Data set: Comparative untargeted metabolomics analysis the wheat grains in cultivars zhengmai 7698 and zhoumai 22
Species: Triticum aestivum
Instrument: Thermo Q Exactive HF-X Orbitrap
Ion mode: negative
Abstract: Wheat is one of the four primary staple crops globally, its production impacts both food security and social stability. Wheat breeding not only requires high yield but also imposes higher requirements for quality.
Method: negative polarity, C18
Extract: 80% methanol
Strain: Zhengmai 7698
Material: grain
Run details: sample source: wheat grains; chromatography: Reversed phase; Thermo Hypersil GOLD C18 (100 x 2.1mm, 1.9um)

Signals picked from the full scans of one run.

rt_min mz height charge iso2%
5.62 159.0655 5.6e6 - -
5.62 469.1699 3.7e6 - -
5.62 255.0260 3.5e6 - -
5.62 741.2416 2.1e6 - -
5.62 335.1715 1.6e6 - -
5.62 1327.3932 1.5e6 1 -
5.62 302.9851 1.4e6 - -
5.62 269.1397 1.3e6 - -
5.62 199.0972 1.2e6 - -
5.62 392.1719 1.2e6 - -
5.62 627.2091 1.1e6 - -
5.62 273.1346 1.1e6 - -
5.63 162.9978 6.3e6 - -
5.63 283.1188 2.9e6 - -
5.63 215.0922 2.2e6 - -
5.63 407.2659 2.0e6 - -
5.63 597.1987 2.0e6 - -
5.63 517.1387 1.9e6 - -
5.63 401.1243 1.9e6 - -
5.63 175.0969 1.9e6 - -
5.63 383.1137 1.6e6 - -
5.63 695.3513 1.5e6 - -
5.63 261.0379 1.4e6 - -
5.63 405.1382 1.2e6 - -
5.63 155.0115 1.1e6 - -
5.63 493.2295 1.1e6 - -
5.64 467.1538 5.5e6 1 -
5.64 441.1173 4.6e6 1 -
5.64 331.0208 3.1e6 - -
5.64 175.1122 2.1e6 - -
5.64 329.1397 2.1e6 - -
5.64 181.0864 1.8e6 - -
5.64 162.0315 1.4e6 - -
5.64 345.0377 1.3e6 - -
5.64 229.1081 1.0e6 - -
5.65 147.0443 6.1e6 - -
5.65 435.2604 4.4e6 1 -
5.65 195.0633 4.3e6 - -
5.65 236.9792 3.9e6 - -
5.65 371.1348 3.5e6 - -
5.65 177.0551 3.4e6 - -
5.65 549.2924 3.2e6 - -
5.65 132.9897 2.7e6 - -
5.65 353.1032 2.7e6 - -
5.65 343.0825 1.9e6 - -
5.65 421.1485 1.6e6 - -
5.65 137.0010 1.5e6 - -
5.65 317.1608 1.4e6 - -
5.65 153.0549 1.3e6 - -
5.66 371.1139 2.8e6 - -
5.66 198.9820 2.5e6 - -
5.66 311.1178 2.1e6 - -
5.66 319.1400 2.0e6 - -
5.66 441.1768 1.6e6 - -
5.66 271.0615 1.4e6 - -
5.66 259.1189 1.2e6 - -
5.66 435.1876 1.2e6 - -
5.66 193.1230 1.1e6 - -
5.66 333.0988 1.0e6 - -
5.66 552.3116 1.0e6 - -
5.67 405.1771 6.4e6 1 -
5.67 327.1242 4.2e6 - -
5.67 433.2088 3.6e6 - -
5.67 157.0862 1.7e6 - -
5.67 439.1018 1.5e6 - -
5.68 375.1274 7.0e6 1 -
5.68 301.0108 4.7e6 - -
5.68 265.0720 4.4e6 - -
5.68 199.0584 4.3e6 - -
5.68 579.3395 3.4e6 - -
5.68 495.2453 2.6e6 - -
5.68 165.0550 2.4e6 - -
5.68 603.3010 2.3e6 - -
5.68 427.1595 1.8e6 - -
5.68 443.1149 1.5e6 - -
5.68 160.0397 1.3e6 - -
5.68 595.1824 1.2e6 - -
5.68 697.3663 1.2e6 - -
5.68 545.2248 1.2e6 - -
5.69 217.1079 6.3e6 - -
5.69 175.0395 2.6e6 - -
5.69 329.1235 2.6e6 - -
5.69 287.0540 2.2e6 - -
5.69 403.2341 2.1e6 - -
5.69 333.0596 2.0e6 - -
5.69 147.0054 1.9e6 - -
5.69 361.2238 1.7e6 - -
5.69 246.9834 1.7e6 - -
5.69 215.1286 1.6e6 - -
5.69 641.2253 1.5e6 - -
5.69 251.0965 1.5e6 - -
5.69 306.0769 1.4e6 - -
5.69 583.3344 1.3e6 - -
5.69 623.3294 1.3e6 - -
5.69 311.0928 1.2e6 - -
5.69 597.2404 1.2e6 - -
5.70 139.0755 6.6e6 - -
5.70 154.9917 6.6e6 - -
5.70 188.9973 5.0e6 - -
5.70 137.0962 4.0e6 - -
5.70 169.0073 3.2e6 - -
5.70 433.1332 3.1e6 - -
5.70 429.1769 3.0e6 - -
5.70 273.0354 2.4e6 - -
5.70 239.0900 2.1e6 - -
5.70 483.1453 1.6e6 - -
5.70 547.2768 1.5e6 - -
5.70 355.0414 1.3e6 - -
5.70 349.1508 1.3e6 - -
5.70 319.2129 1.1e6 - -
5.71 475.2188 2.7e6 - -
5.71 128.9955 2.5e6 - -
5.71 283.0201 2.4e6 - -
5.71 121.0648 2.3e6 - -
5.71 299.1502 2.0e6 - -
5.71 251.0538 1.7e6 - -
5.71 543.2090 1.4e6 - -
5.71 317.1971 1.4e6 - -
5.71 285.0364 1.1e6 - -
5.71 499.1829 1.1e6 - -
5.71 451.1824 1.0e6 - -
5.72 151.1120 8.0e6 - -
5.72 144.0446 5.8e6 - -
5.72 135.0806 5.2e6 - -
5.72 349.0116 4.6e6 - -
5.72 303.0271 2.8e6 - -
5.72 179.0118 2.1e6 - -
5.72 227.0130 1.9e6 - -
5.72 453.0805 1.8e6 - -
5.72 331.0776 1.3e6 - -
5.73 220.9840 6.0e6 - -
5.73 193.0867 4.6e6 - -
5.73 202.9931 4.6e6 - -
5.73 359.2079 4.2e6 - -
5.73 207.0047 3.2e6 - -
5.73 241.1081 3.0e6 - -
5.73 135.0054 2.1e6 - -
5.73 205.0287 1.5e6 - -
5.73 280.9526 1.4e6 - -
5.73 251.1290 1.4e6 - -
5.73 261.0746 1.3e6 - -
5.73 226.0068 1.3e6 - -
5.74 207.0296 5.8e6 - -
5.74 309.1323 5.1e6 - -
5.75 223.0610 5.4e6 - -
5.75 279.0913 3.3e6 - -
5.75 415.1976 2.3e6 - -
5.75 203.1285 2.0e6 - -
5.75 191.0347 1.7e6 - -
5.75 271.1553 1.7e6 - -
5.75 327.0879 1.2e6 - -
5.76 171.0656 4.8e6 - -
5.76 437.2032 2.5e6 - -
5.76 127.0754 2.5e6 - -
5.76 191.0127 1.9e6 - -
5.76 231.1237 1.4e6 - -
5.76 241.1445 1.2e6 - -
5.77 319.0014 6.1e6 - -
5.77 287.0324 2.9e6 - -
5.77 371.0776 2.6e6 - -
5.77 217.0087 2.2e6 - -
5.77 621.2196 2.0e6 - -
5.77 695.4024 1.8e6 - -
5.77 319.1401 1.5e6 - -
5.77 210.9822 1.5e6 - -
5.77 261.0356 1.4e6 - -
5.77 357.1922 1.4e6 - -
5.78 116.9946 8.1e6 - -
5.78 230.9885 7.5e6 - -
5.78 182.9869 5.8e6 - -
5.78 551.3081 3.5e6 - -
5.78 325.1084 3.3e6 - -
5.78 331.1188 2.2e6 - -
5.78 1272.2149 2.2e6 - -
5.78 577.3237 2.0e6 - -
5.78 723.3817 1.9e6 - -
5.78 677.3399 1.8e6 - -
5.78 1272.5496 1.8e6 - -
5.78 601.2867 1.2e6 - -
5.78 427.1967 1.0e6 - -
5.79 289.0110 5.5e6 - -
5.79 178.9921 5.1e6 - -
5.79 198.9981 4.8e6 - -
5.79 197.0026 4.6e6 - -
5.79 681.3712 4.6e6 1 -
5.79 679.3555 4.1e6 1 -
5.79 265.1056 3.7e6 - -
5.79 363.0273 2.6e6 - -
5.79 767.3716 2.4e6 - -
5.79 395.0339 2.1e6 - -
5.79 1271.8817 2.0e6 1 -
5.79 449.2027 1.6e6 - -
5.79 297.1134 1.6e6 - -
5.79 721.3662 1.1e6 - -
5.80 441.0755 2.4e6 - -
5.80 175.0970 2.3e6 - -
5.80 197.1179 1.7e6 - -
5.81 305.0230 6.4e6 - -
5.81 509.2605 5.2e6 1 -
5.81 373.0883 4.9e6 - -
5.81 190.9926 3.6e6 - -
5.81 375.1664 3.6e6 - -
5.81 263.1290 3.0e6 - -
5.81 193.0080 2.6e6 - -
5.81 175.1121 2.1e6 - -
5.81 497.2166 1.5e6 - -
5.81 443.0916 1.4e6 - -
5.81 201.0135 1.4e6 - -
5.81 161.0014 1.4e6 - -
5.81 509.0635 1.3e6 - -
5.81 329.0674 1.3e6 - -
5.81 221.5496 1.2e6 - -
5.81 295.0718 1.2e6 - -
5.82 271.0008 4.4e6 - -
5.82 341.1098 3.1e6 - -
5.82 375.1039 3.1e6 - -
5.82 138.0187 2.2e6 - -
5.82 260.9796 2.2e6 - -
5.82 355.0828 2.2e6 - -
5.82 123.0804 2.1e6 - -
5.82 181.0073 1.7e6 - -
5.83 248.9792 5.9e6 - -
5.83 231.0048 5.5e6 - -
5.83 335.0333 2.5e6 - -
5.83 169.0863 1.8e6 - -
5.83 297.0366 1.2e6 - -
5.83 365.1820 1.1e6 - -
5.84 321.0172 5.5e6 - -
5.84 345.0544 4.4e6 - -
5.84 201.1128 3.6e6 - -
5.84 164.9961 3.6e6 - -
5.84 185.0023 2.4e6 - -
5.84 413.0425 2.3e6 - -
5.84 271.0502 1.9e6 - -
5.84 427.0404 1.8e6 - -
5.84 259.0196 1.7e6 - -
5.84 203.0127 1.6e6 - -
5.84 765.3560 1.6e6 - -
5.84 279.0259 1.4e6 - -
5.84 275.1866 1.2e6 - -
5.84 151.0003 1.0e6 - -
5.85 214.9933 6.3e6 - -
5.85 176.9966 3.6e6 - -
5.85 411.2007 2.7e6 - -
5.85 319.0385 2.7e6 - -
5.85 861.2474 2.3e6 - -
5.85 481.0311 1.6e6 - -
5.85 237.0350 1.2e6 - -
5.85 296.9809 1.1e6 - -
5.86 337.0294 5.6e6 - -
5.86 234.9996 4.1e6 - -
5.86 304.9856 3.4e6 - -
5.86 315.0272 3.0e6 - -
5.86 224.9792 1.4e6 - -
5.86 369.2283 1.1e6 - -
5.86 210.9988 5.4e6 - -
5.86 333.0177 5.2e6 - -
5.86 221.0034 3.4e6 - -
5.86 253.1445 2.7e6 - -
5.86 410.9908 1.2e6 - -
5.87 224.9956 6.7e6 - -
5.87 381.0179 4.0e6 - -
5.87 239.0900 3.3e6 - -
5.87 229.1080 1.9e6 - -
5.87 439.2921 1.8e6 - -
5.88 289.1059 2.4e6 - -
5.88 217.1442 2.2e6 - -
5.88 769.3873 1.9e6 - -
5.88 465.0385 1.3e6 - -
5.89 353.0240 4.3e6 - -
5.89 373.1871 4.2e6 - -
5.89 267.1240 3.6e6 - -
5.89 379.2128 2.7e6 - -
5.89 183.0039 2.2e6 - -
5.89 223.1338 2.2e6 - -
5.89 143.0704 1.8e6 - -
5.89 433.2451 1.5e6 - -
5.89 388.2428 1.5e6 - -
5.89 455.2273 1.2e6 - -
5.89 361.1872 1.2e6 - -
5.90 537.3291 5.4e6 1 -
5.90 341.1971 4.3e6 - -
5.90 173.1176 3.6e6 - -
5.90 241.1081 3.1e6 - -
5.90 269.1396 2.4e6 - -
5.90 675.3222 2.3e6 - -
5.90 347.0329 2.1e6 - -
5.90 539.3448 1.4e6 - -
5.90 331.2492 1.3e6 - -
5.90 357.0980 1.2e6 - -
5.91 196.9837 5.8e6 - -
5.91 607.3345 5.5e6 1 -
5.91 341.1036 4.7e6 - -
5.91 525.1978 3.3e6 - -
5.91 399.1087 2.4e6 - -
5.91 683.3867 2.3e6 - -
5.91 457.2427 2.1e6 - -
5.91 379.1612 2.0e6 - -
5.91 631.3318 1.6e6 - -
5.91 400.9883 1.3e6 - -
5.91 187.0178 1.2e6 - -
5.92 387.2392 7.3e6 - -
5.92 245.0034 5.2e6 - -
5.92 208.9839 5.2e6 - -
5.92 166.9920 4.4e6 - -
5.92 205.0085 3.6e6 - -
5.92 277.1082 3.5e6 - -
5.92 190.9279 3.4e6 - -
5.92 515.2864 2.0e6 - -
5.92 273.1710 1.8e6 - -
5.92 381.2286 1.8e6 - -
5.92 235.0193 1.6e6 - -
5.93 399.0083 4.1e6 - -
5.93 219.0044 3.8e6 - -
5.93 199.0971 3.3e6 - -
5.93 221.0791 3.1e6 - -
5.93 155.1069 1.8e6 - -
5.94 242.9863 7.6e6 - -
5.94 419.2655 7.6e6 1 -
5.94 274.9953 5.1e6 - -
5.94 367.0021 4.6e6 - -
5.94 315.0075 4.0e6 - -
5.94 140.9947 2.9e6 - -
5.94 286.9767 2.6e6 - -
5.94 439.0408 1.5e6 - -
5.94 381.0363 1.3e6 - -
5.94 515.0357 1.3e6 - -
5.95 751.3768 7.2e6 1 18
5.95 707.3869 6.6e6 1 22
5.95 279.0064 6.4e6 - -
5.95 216.9888 6.0e6 - -
5.95 605.3185 3.0e6 - -
5.95 385.0303 2.9e6 - -
5.95 465.2707 1.8e6 - -
5.95 217.0504 1.8e6 - -
5.95 773.3587 1.8e6 - -
5.95 459.0476 1.5e6 - -
5.95 225.0150 1.4e6 - -
5.95 344.9811 1.4e6 - -
5.95 729.3680 1.3e6 - -
5.96 567.3392 7.1e6 1 -
5.96 365.0238 4.0e6 - -
5.96 495.0285 2.7e6 - -
5.96 351.0448 2.1e6 - -
5.96 463.2188 2.1e6 - -
5.96 272.9802 1.4e6 - -
5.96 227.1287 1.3e6 - -
5.97 277.0102 3.3e6 - -
5.97 565.3234 3.2e6 - -
5.97 213.1129 2.6e6 - -
5.97 501.0197 1.5e6 - -
5.97 417.2499 1.4e6 - -
5.97 533.0260 1.3e6 - -
5.98 236.9954 7.2e6 - -
5.98 749.3612 6.4e6 1 -
5.98 284.9969 6.4e6 - -
5.98 232.9841 5.5e6 - -
5.98 146.9865 4.3e6 - -
5.98 263.0115 3.6e6 - -
5.98 587.3058 3.4e6 - -
5.98 151.1120 2.9e6 - -
5.98 174.9976 2.8e6 - -
5.98 329.0227 2.2e6 - -
5.98 213.0139 1.8e6 - -
5.98 267.0259 1.8e6 - -
5.98 585.2904 1.6e6 - -
5.98 487.0037 1.3e6 - -
5.99 307.0014 7.0e6 - -
5.99 705.3713 6.7e6 1 -
5.99 383.0145 6.0e6 - -
5.99 336.9924 5.0e6 - -
5.99 415.0210 4.9e6 - -
5.99 255.0059 4.0e6 - -
5.99 313.0102 3.8e6 - -
5.99 413.0246 3.4e6 - -
5.99 285.0164 3.2e6 - -
5.99 445.0313 2.7e6 - -
5.99 317.0225 2.6e6 - -
5.99 531.2814 2.6e6 - -
5.99 213.0741 2.4e6 - -
5.99 417.0367 2.2e6 - -
5.99 363.1452 2.2e6 - -
5.99 301.2022 1.7e6 - -
5.99 325.0289 1.6e6 - -
5.99 771.3433 1.6e6 - -
5.99 489.0373 1.5e6 - -
5.99 291.0260 1.3e6 - -
5.99 320.9816 1.3e6 - -
6.00 351.0082 7.4e6 - -
6.00 300.9917 7.1e6 - -
6.00 206.9879 6.4e6 - -
6.00 254.9863 6.3e6 - -
6.00 368.9987 6.0e6 - -
6.00 222.9994 5.9e6 - -
6.00 269.0022 5.6e6 - -
6.00 238.9942 5.1e6 - -
6.00 272.9969 4.9e6 - -
6.00 298.9947 4.7e6 - -
6.00 332.9982 4.4e6 - -
6.00 431.0151 4.3e6 - -
